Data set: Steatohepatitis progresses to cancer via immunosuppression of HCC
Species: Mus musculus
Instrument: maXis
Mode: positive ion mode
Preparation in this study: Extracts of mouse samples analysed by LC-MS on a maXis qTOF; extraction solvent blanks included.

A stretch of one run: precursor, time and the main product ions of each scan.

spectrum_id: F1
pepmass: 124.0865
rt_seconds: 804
M/Z       Abundance
123.090   100
123.961   35
124.039   136
124.086   999
END

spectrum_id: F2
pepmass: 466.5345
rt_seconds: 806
M/Z       Abundance
181.051   15
186.981   17
242.259   11
256.263   21
321.098   15
412.786   13
464.219   18
464.480   40
466.531   999
END

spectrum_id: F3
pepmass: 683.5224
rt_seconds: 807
M/Z       Abundance
101.073   51
217.081   44
226.093   92
250.146   57
282.276   132
286.869   72
295.083   56
344.230   53
439.294   44
485.381   57
641.689   54
646.593   50
646.631   79
664.614   95
680.487   81
680.538   76
680.723   90
680.980   75
681.456   79
681.499   186
681.540   282
683.527   999
END

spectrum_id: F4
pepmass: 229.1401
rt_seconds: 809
M/Z       Abundance
129.970   28
137.985   57
140.997   44
162.053   65
163.966   42
169.116   57
172.081   59
184.892   92
190.100   31
190.898   54
211.127   37
229.140   999
END

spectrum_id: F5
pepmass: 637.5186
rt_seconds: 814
M/Z       Abundance
107.068   93
189.005   125
212.158   106
222.870   96
273.192   103
275.197   93
307.259   100
330.253   296
331.267   157
357.274   170
397.303   93
404.371   93
441.370   93
463.392   116
519.515   100
545.485   135
621.548   109
633.652   116
634.446   941
635.439   469
635.498   434
637.515   999
END

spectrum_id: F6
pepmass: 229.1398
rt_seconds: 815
M/Z       Abundance
119.062   61
119.979   86
142.982   55
163.966   31
181.974   61
183.967   45
184.886   47
185.080   49
186.978   154
189.115   41
206.923   35
229.139   999
END

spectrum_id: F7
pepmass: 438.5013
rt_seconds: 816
M/Z       Abundance
83.089    28
138.055   32
238.166   36
256.060   32
271.984   32
313.269   25
367.397   64
436.063   16
436.448   47
438.506   999
END

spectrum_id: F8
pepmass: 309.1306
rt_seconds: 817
M/Z       Abundance
81.063    134
95.089    120
107.082   187
121.099   98
124.089   80
139.076   112
139.120   170
146.061   178
149.131   227
151.150   85
217.205   143
226.124   98
240.898   143
243.204   94
243.990   80
256.986   54
285.170   129
307.151   67
307.261   129
309.130   999
END

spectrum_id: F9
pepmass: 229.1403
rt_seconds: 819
M/Z       Abundance
119.971   83
129.982   63
133.100   81
148.084   108
150.067   48
173.107   55
182.901   73
184.886   61
189.107   48
229.138   999
END

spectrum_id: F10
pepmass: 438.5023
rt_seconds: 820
M/Z       Abundance
85.102    29
115.967   18
151.076   38
200.953   26
214.251   33
251.122   28
265.701   31
267.112   44
331.081   35
353.177   21
359.308   36
434.265   21
436.235   33
436.393   25
438.504   999
END

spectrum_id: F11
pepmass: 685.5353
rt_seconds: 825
M/Z       Abundance
80.948    44
86.048    37
101.071   59
162.997   43
179.173   47
263.157   47
264.274   83
287.159   43
389.256   41
393.236   55
429.391   39
445.364   62
487.420   56
639.536   43
646.612   47
647.509   44
665.640   44
682.558   91
682.637   136
683.450   48
683.558   118
685.543   999
END

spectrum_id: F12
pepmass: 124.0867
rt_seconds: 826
M/Z       Abundance
123.053   14
123.094   95
123.968   16
124.039   101
124.086   999
END

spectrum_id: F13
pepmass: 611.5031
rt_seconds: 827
M/Z       Abundance
83.088    28
137.100   42
241.098   34
265.214   32
310.310   27
330.240   35
370.240   32
374.232   37
383.305   30
472.377   67
543.287   28
565.786   27
568.525   30
569.471   27
594.444   51
607.916   44
608.427   46
608.467   61
608.519   27
609.336   97
609.486   317
611.501   999
END

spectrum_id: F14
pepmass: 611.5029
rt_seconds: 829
M/Z       Abundance
136.120   42
219.177   32
259.063   37
263.152   59
278.250   35
330.256   61
345.282   41
356.220   43
359.724   34
370.236   43
371.239   37
388.235   35
429.385   40
511.413   52
539.515   35
591.131   36
608.418   50
608.470   61
608.628   51
609.327   44
609.486   231
611.498   999
END

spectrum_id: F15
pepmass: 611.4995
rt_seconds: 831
M/Z       Abundance
137.082   41
149.133   42
197.085   42
199.145   34
273.184   32
298.302   32
327.207   35
356.220   47
361.309   54
374.235   69
385.353   43
481.462   35
569.420   32
569.508   49
570.238   37
592.543   35
608.365   58
608.409   47
608.479   79
609.487   506
609.594   57
611.503   999
END

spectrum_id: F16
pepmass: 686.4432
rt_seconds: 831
M/Z       Abundance
99.085    69
111.050   86
224.139   61
263.163   136
301.073   73
307.697   69
311.281   76
363.231   61
380.196   65
410.003   63
611.390   80
616.497   63
638.192   63
647.502   84
664.630   61
665.658   71
683.471   125
683.518   432
683.564   456
683.653   125
684.514   303
686.439   999
END

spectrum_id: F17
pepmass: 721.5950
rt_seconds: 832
M/Z       Abundance
97.099    53
123.078   35
132.108   68
175.010   38
175.034   41
268.279   34
329.177   42
329.245   39
343.277   38
364.268   70
395.248   34
467.982   41
496.335   38
549.394   39
551.337   54
583.524   53
656.534   52
661.540   39
685.433   175
718.567   56
719.593   85
721.599   999
END

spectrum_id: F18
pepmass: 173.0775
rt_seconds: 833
M/Z       Abundance
130.062   132
169.077   53
173.076   999
END

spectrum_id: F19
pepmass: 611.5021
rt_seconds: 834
M/Z       Abundance
80.950    85
89.058    88
151.151   72
162.995   75
250.188   90
263.163   90
300.197   85
356.220   72
357.315   70
357.351   82
370.233   75
374.244   82
563.560   85
604.768   136
608.137   90
608.169   75
608.427   103
608.492   77
609.398   75
609.487   348
609.739   70
611.502   999
END

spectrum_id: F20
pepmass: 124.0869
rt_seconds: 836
M/Z       Abundance
123.070   24
123.091   157
123.963   67
124.038   36
124.056   28
124.088   999
END

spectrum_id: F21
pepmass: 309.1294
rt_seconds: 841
M/Z       Abundance
79.957    118
81.070    86
123.114   78
149.009   118
193.119   86
213.056   153
217.195   63
264.903   137
267.065   59
307.088   67
307.149   110
307.258   78
309.131   999
END

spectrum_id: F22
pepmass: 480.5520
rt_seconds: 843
M/Z       Abundance
176.064   391
187.148   630
228.229   521
256.263   999
257.315   825
281.275   326
296.163   521
324.137   804
335.178   673
381.331   977
412.201   543
438.288   369
451.096   543
464.219   413
478.411   456
478.499   543
END

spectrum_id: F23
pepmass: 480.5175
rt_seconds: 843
M/Z       Abundance
134.067   18
150.137   20
228.234   22
256.264   62
257.271   14
284.334   19
285.312   14
316.138   13
322.315   20
342.777   17
387.149   18
410.185   21
427.435   15
433.742   18
462.420   15
463.236   16
476.344   16
478.141   14
478.359   23
478.491   15
478.931   19
480.519   999
END

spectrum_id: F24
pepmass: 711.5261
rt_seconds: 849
M/Z       Abundance
90.976    30
161.134   51
170.108   44
184.070   35
293.211   55
347.203   25
400.289   30
416.136   28
531.438   31
583.489   27
640.281   35
642.861   35
643.438   40
643.526   999
644.444   69
644.529   594
645.529   116
646.474   27
708.564   40
709.572   51
709.716   28
709.801   30
END

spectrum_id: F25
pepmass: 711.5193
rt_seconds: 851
M/Z       Abundance
90.977    123
339.308   26
348.267   24
367.209   23
383.140   24
398.339   32
401.260   26
508.341   26
600.111   31
643.438   40
643.533   999
644.448   27
644.529   518
645.016   47
645.508   33
645.549   87
654.501   24
665.507   37
707.527   39
708.455   33
709.565   25
711.509   93
END

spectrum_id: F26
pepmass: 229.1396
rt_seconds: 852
M/Z       Abundance
90.976    52
119.975   64
120.961   67
129.967   40
162.906   49
229.139   999
END

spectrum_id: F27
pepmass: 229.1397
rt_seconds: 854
M/Z       Abundance
134.088   66
145.961   57
162.994   92
181.982   66
184.032   76
211.127   57
229.141   999
END

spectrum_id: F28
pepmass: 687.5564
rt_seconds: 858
M/Z       Abundance
90.978    52
101.065   44
123.121   46
137.132   43
223.128   70
279.219   38
299.869   46
347.251   38
355.294   53
361.291   49
614.980   56
617.515   511
617.589   38
617.716   37
618.510   325
620.530   78
640.934   50
666.624   37
684.560   125
685.334   46
685.543   191
687.552   999
END

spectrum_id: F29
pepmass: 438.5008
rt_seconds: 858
M/Z       Abundance
164.008   34
186.225   18
206.110   27
214.256   31
243.290   23
270.317   27
436.316   45
436.958   18
438.504   999
END

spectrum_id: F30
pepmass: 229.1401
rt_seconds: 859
M/Z       Abundance
90.980    79
129.969   36
149.072   48
162.996   50
184.886   45
186.982   229
189.109   52
210.082   54
229.139   999
END

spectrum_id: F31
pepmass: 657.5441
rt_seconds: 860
M/Z       Abundance
95.086    33
208.175   36
217.172   36
264.277   45
271.244   40
309.132   34
331.267   34
339.286   54
340.280   32
341.124   32
353.242   50
498.048   33
537.557   37
591.486   58
638.606   33
648.253   33
653.555   43
654.456   39
654.517   190
655.429   36
655.530   999
657.549   856
END

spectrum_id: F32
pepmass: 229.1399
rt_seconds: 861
M/Z       Abundance
95.087    35
119.971   35
144.986   60
149.053   50
163.958   39
184.893   31
185.111   48
186.982   145
187.083   35
188.975   68
189.111   68
190.903   56
211.135   37
229.141   999
END

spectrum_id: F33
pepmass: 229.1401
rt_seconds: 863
M/Z       Abundance
90.948    121
117.985   86
142.990   109
163.111   129
185.073   78
186.981   254
211.124   94
229.140   999
END

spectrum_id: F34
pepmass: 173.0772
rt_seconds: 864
M/Z       Abundance
86.062    76
173.079   999
END

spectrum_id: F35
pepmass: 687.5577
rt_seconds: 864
M/Z       Abundance
90.977    28
186.125   35
223.134   36
261.177   56
279.228   54
330.973   39
339.250   27
357.182   31
404.239   44
447.380   40
466.306   43
506.342   50
548.436   48
617.513   121
617.552   74
618.518   52
666.647   27
671.031   55
684.541   99
685.448   47
685.554   153
687.552   999
END

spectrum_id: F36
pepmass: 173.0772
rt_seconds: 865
M/Z       Abundance
146.049   53
157.076   92
173.075   999
END

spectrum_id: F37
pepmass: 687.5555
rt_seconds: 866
M/Z       Abundance
89.060    37
133.081   41
190.095   37
205.159   37
249.189   34
264.167   35
350.232   31
430.049   38
547.411   33
548.445   39
587.470   33
611.514   39
615.756   33
617.513   157
618.527   89
619.522   42
619.554   42
662.237   42
684.554   199
685.424   75
685.572   289
687.555   999
END

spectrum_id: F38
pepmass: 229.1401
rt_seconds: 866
M/Z       Abundance
90.979    35
118.967   60
127.964   58
133.063   35
135.095   60
162.049   52
163.954   110
186.973   54
187.980   60
190.105   66
229.140   999
END

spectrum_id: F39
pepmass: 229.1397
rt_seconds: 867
M/Z       Abundance
119.970   42
130.089   88
145.961   76
148.089   67
149.038   65
158.965   53
159.965   42
186.981   104
188.117   53
189.110   97
229.141   999
END

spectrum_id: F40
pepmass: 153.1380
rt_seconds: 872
M/Z       Abundance
124.083   66
153.138   999
END

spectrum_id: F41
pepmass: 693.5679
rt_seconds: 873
M/Z       Abundance
101.070   30
137.043   12
157.103   17
245.048   15
351.098   13
353.266   14
533.612   14
537.982   12
622.432   12
624.434   14
633.497   32
634.440   18
634.488   21
650.460   13
689.568   40
690.490   17
690.583   32
690.714   14
691.434   16
691.490   13
691.582   26
693.569   999
END

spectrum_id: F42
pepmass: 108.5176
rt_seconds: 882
M/Z       Abundance
79.002    112
87.003    98
88.005    401
96.008    233
96.991    182
97.012    691
97.949    89
98.015    999
99.012    98
106.015   233
END

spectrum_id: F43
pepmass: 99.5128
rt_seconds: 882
M/Z       Abundance
78.999    57
87.004    64
88.005    333
89.002    186
92.004    25
97.010    999
97.035    27
97.054    25
97.971    33
98.008    253
END

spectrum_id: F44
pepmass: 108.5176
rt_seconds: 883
M/Z       Abundance
74.999    81
77.998    78
85.007    59
87.005    289
88.004    49
92.950    42
95.032    64
96.011    235
97.972    53
98.014    999
98.949    51
99.015    64
100.017   59
102.114   62
106.013   201
107.016   212
END

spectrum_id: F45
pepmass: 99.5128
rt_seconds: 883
M/Z       Abundance
74.941    53
75.937    21
87.005    172
88.006    503
89.002    145
89.987    37
96.011    111
97.010    999
97.884    21
98.008    201
END

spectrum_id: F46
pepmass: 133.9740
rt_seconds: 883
M/Z       Abundance
74.938    36
90.002    77
91.905    57
92.947    61
94.943    96
97.916    82
101.016   80
101.987   52
102.014   91
110.914   41
113.019   134
115.964   999
116.950   52
116.969   146
117.950   59
118.965   91
125.957   50
133.974   764
END

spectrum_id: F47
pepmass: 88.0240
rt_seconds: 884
M/Z       Abundance
78.000    698
82.019    177
86.007    999
END

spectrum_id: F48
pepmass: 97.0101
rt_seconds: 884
M/Z       Abundance
78.001    371
86.009    257
87.005    999
90.946    68
95.042    126
97.010    51
END

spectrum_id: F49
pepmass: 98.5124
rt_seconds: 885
M/Z       Abundance
78.000    22
81.890    24
86.007    106
87.005    927
87.896    23
88.004    148
90.007    23
90.947    85
95.010    20
96.010    999
97.010    231
END

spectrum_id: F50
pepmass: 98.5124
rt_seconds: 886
M/Z       Abundance
77.998    75
79.002    32
82.998    25
86.006    41
87.005    990
88.006    59
90.948    61
95.012    41
96.010    999
97.012    130
END

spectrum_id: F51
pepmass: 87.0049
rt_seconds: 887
M/Z       Abundance
77.000    851
80.012    610
87.006    999
END

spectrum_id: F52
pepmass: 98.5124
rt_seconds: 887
M/Z       Abundance
77.003    21
77.999    105
86.006    78
87.005    999
90.947    35
95.011    31
96.009    898
97.009    62
END

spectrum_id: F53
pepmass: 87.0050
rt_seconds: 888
M/Z       Abundance
77.003    318
87.005    999
END

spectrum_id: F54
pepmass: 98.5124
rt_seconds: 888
M/Z       Abundance
78.000    121
82.999    23
86.008    42
87.005    999
88.005    28
90.947    42
95.012    95
96.010    940
97.007    25
END

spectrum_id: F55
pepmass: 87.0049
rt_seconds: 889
M/Z       Abundance
77.005    468
84.016    323
85.009    271
87.004    999
END

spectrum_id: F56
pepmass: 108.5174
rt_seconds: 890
M/Z       Abundance
77.003    23
78.000    110
82.998    21
86.007    111
87.005    999
95.012    47
96.010    773
98.014    46
99.012    20
99.947    53
105.015   88
END

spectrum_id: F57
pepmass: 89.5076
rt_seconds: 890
M/Z       Abundance
78.001    77
86.008    76
87.005    999
END

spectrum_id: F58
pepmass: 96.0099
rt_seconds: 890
M/Z       Abundance
74.937    248
83.014    163
85.005    340
85.985    255
86.008    999
87.005    425
88.989    220
93.020    411
93.043    234
END

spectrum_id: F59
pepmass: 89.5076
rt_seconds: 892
M/Z       Abundance
78.000    59
86.008    67
87.005    999
END

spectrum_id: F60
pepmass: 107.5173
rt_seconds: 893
M/Z       Abundance
77.003    309
77.998    106
82.985    49
84.016    210
86.007    999
87.004    240
88.953    82
93.021    398
95.012    299
96.010    62
97.952    57
98.014    69
99.016    156
104.018   126
END

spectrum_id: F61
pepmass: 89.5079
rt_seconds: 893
M/Z       Abundance
78.000    64
86.008    94
87.005    999
88.005    24
END

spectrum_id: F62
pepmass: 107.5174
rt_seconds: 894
M/Z       Abundance
82.001    90
84.012    80
86.008    455
87.006    247
88.023    80
88.953    46
93.021    676
94.023    62
95.013    999
96.013    205
97.009    67
98.013    95
98.951    118
100.118   31
104.101   118
105.027   51
END

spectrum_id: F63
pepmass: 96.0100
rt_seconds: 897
M/Z       Abundance
78.001    98
81.939    32
86.007    131
87.005    999
90.948    90
92.045    23
96.010    611
END
